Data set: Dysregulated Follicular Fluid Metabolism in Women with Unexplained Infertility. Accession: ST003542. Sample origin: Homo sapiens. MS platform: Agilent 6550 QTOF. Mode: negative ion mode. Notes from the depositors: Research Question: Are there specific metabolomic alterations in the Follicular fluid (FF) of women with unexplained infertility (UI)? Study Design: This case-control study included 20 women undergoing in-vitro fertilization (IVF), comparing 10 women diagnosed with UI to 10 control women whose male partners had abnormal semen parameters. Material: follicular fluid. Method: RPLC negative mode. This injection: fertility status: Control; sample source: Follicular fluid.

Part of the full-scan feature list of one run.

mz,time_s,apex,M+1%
170.981,319,6.1e2,-
444.998,319,5.7e2,-
183.877,319,4.7e2,-
470.985,319,4.5e2,-
363.177,319,3.9e2,-
172.953,319,3.8e2,-
162.993,319,3.2e2,-
153.864,320,1.6e3,-
125.870,320,1.0e3,-
134.865,320,7.9e2,-
268.988,320,7.6e2,-
394.977,320,6.4e2,-
132.866,320,5.2e2,-
261.809,320,3.9e2,-
432.003,322,2.1e3,-
387.177,322,1.4e3,-
228.986,322,9.0e2,-
422.997,322,8.3e2,-
477.993,322,6.5e2,-
332.989,322,6.5e2,-
416.990,322,5.6e2,-
475.994,322,5.5e2,-
357.053,322,5.0e2,-
445.135,322,4.4e2,-
467.000,322,4.3e2,-
220.922,322,4.2e2,-
425.165,322,4.2e2,-
339.174,322,4.1e2,-
140.913,323,8.2e2,-
352.976,323,7.4e2,-
463.014,323,6.9e2,-
229.140,323,5.7e2,-
190.992,323,5.3e2,-
481.003,323,5.3e2,-
443.107,323,5.2e2,-
256.765,323,4.6e2,-
148.948,323,4.1e2,-
208.901,323,3.8e2,-
185.115,323,3.4e2,-
285.120,325,1.0e3,-
308.988,325,7.8e2,-
262.851,325,7.4e2,-
232.972,325,6.5e2,-
256.817,325,5.5e2,-
424.989,325,5.4e2,-
213.015,325,5.0e2,-
212.990,325,4.6e2,-
385.156,326,2.2e3,-
521.119,326,1.2e3,-
174.835,326,1.0e3,-
278.982,326,9.1e2,-
368.985,326,7.9e2,-
358.989,326,7.6e2,-
441.100,326,7.4e2,-
296.985,326,7.4e2,-
270.974,326,7.2e2,-
165.832,326,5.5e2,-
521.028,326,5.3e2,-
342.006,326,5.1e2,-
235.127,326,5.0e2,-
226.992,326,5.0e2,-
435.004,327,1.1e3,-
322.987,327,1.0e3,-
316.980,327,9.5e2,-
140.992,327,7.3e2,-
231.002,327,7.3e2,-
328.989,327,6.2e2,-
159.098,327,6.2e2,-
165.838,327,6.0e2,-
249.109,327,5.4e2,-
128.993,327,4.8e2,-
235.853,327,4.4e2,-
281.136,327,3.9e2,-
159.855,328,1.1e3,-
155.861,328,1.0e3,-
213.144,328,8.9e2,-
216.986,328,7.9e2,-
276.986,328,7.5e2,-
237.087,328,6.9e2,-
440.985,328,6.9e2,-
326.985,328,6.8e2,-
221.115,328,6.7e2,-
142.945,328,3.9e2,-
180.979,329,9.7e2,-
364.992,329,9.0e2,-
317.169,329,8.1e2,-
374.987,329,7.6e2,-
252.987,329,7.3e2,-
272.993,329,6.9e2,-
301.821,329,6.8e2,-
202.990,329,6.0e2,-
367.114,329,5.7e2,-
182.952,329,4.7e2,-
504.993,329,4.4e2,-
203.838,329,4.3e2,-
350.983,330,9.8e2,-
302.983,330,9.7e2,-
396.987,330,8.3e2,-
384.993,330,7.9e2,-
410.992,330,7.6e2,-
138.916,330,7.5e2,-
362.976,330,6.7e2,-
221.000,330,6.6e2,-
222.993,330,6.1e2,-
190.989,330,5.3e2,-
176.832,330,5.0e2,-
172.921,330,4.9e2,-
497.011,330,4.1e2,-
390.994,331,1.0e3,-
433.001,331,9.6e2,-
441.106,331,9.6e2,-
230.979,331,9.1e2,-
224.992,331,6.7e2,-
142.989,331,5.3e2,-
340.006,331,5.2e2,-
531.284,331,4.6e2,-
207.101,331,3.3e2,-
239.063,332,7.4e2,-
170.866,332,7.1e2,-
310.987,332,6.7e2,-
271.829,332,6.3e2,-
492.990,332,5.4e2,-
130.964,332,4.6e2,-
324.986,334,1.2e3,-
414.997,334,9.4e2,-
434.995,334,9.4e2,-
380.986,334,9.2e2,-
344.985,334,8.5e2,-
262.987,334,7.5e2,-
436.996,334,7.5e2,-
296.990,334,5.5e2,-
477.000,334,5.2e2,-
170.830,334,4.7e2,-
266.798,334,4.3e2,-
149.894,334,4.2e2,-
163.838,335,1.5e3,-
348.989,335,8.7e2,-
230.983,335,8.6e2,-
437.008,335,8.2e2,-
220.979,335,8.0e2,-
226.986,335,6.6e2,-
224.842,335,6.0e2,-
165.835,335,5.7e2,-
499.001,335,5.6e2,-
171.016,335,3.4e2,-
505.226,337,3.6e3,30
423.130,337,2.4e3,-
422.137,337,1.8e3,-
431.158,337,1.5e3,-
563.187,337,1.1e3,-
541.206,337,1.0e3,-
334.985,337,9.5e2,-
299.823,337,7.9e2,-
382.986,337,7.7e2,-
492.183,337,6.7e2,-
439.001,337,6.6e2,-
482.998,337,6.6e2,-
543.204,337,6.1e2,-
386.161,337,5.6e2,-
431.999,338,1.3e3,-
172.837,338,1.1e3,-
284.985,338,6.4e2,-
176.993,338,6.2e2,-
250.991,338,4.8e2,-
527.207,338,4.5e2,-
343.204,338,4.3e2,-
432.154,338,3.8e2,-
340.149,339,9.5e2,-
378.996,339,8.7e2,-
456.203,339,6.4e2,-
441.098,339,6.3e2,-
427.212,339,5.4e2,-
301.116,339,5.3e2,-
140.993,339,5.0e2,-
163.073,339,5.0e2,-
134.889,340,1.4e3,-
174.951,340,1.1e3,-
350.988,340,9.1e2,-
507.228,340,8.2e2,-
424.136,340,7.2e2,-
450.995,340,6.6e2,-
290.999,340,6.2e2,-
158.889,340,5.5e2,-
448.208,340,4.8e2,-
384.243,341,1.2e3,-
174.833,341,9.1e2,-
143.883,341,8.6e2,-
432.990,341,8.1e2,-
332.991,341,8.0e2,-
276.983,341,7.6e2,-
164.993,341,6.2e2,-
200.992,341,6.1e2,-
161.871,341,5.8e2,-
148.947,341,5.8e2,-
393.143,341,5.2e2,-
542.210,341,3.6e2,-
619.155,342,1.9e3,32
161.840,342,1.8e3,-
164.922,342,1.7e3,-
180.982,342,1.1e3,-
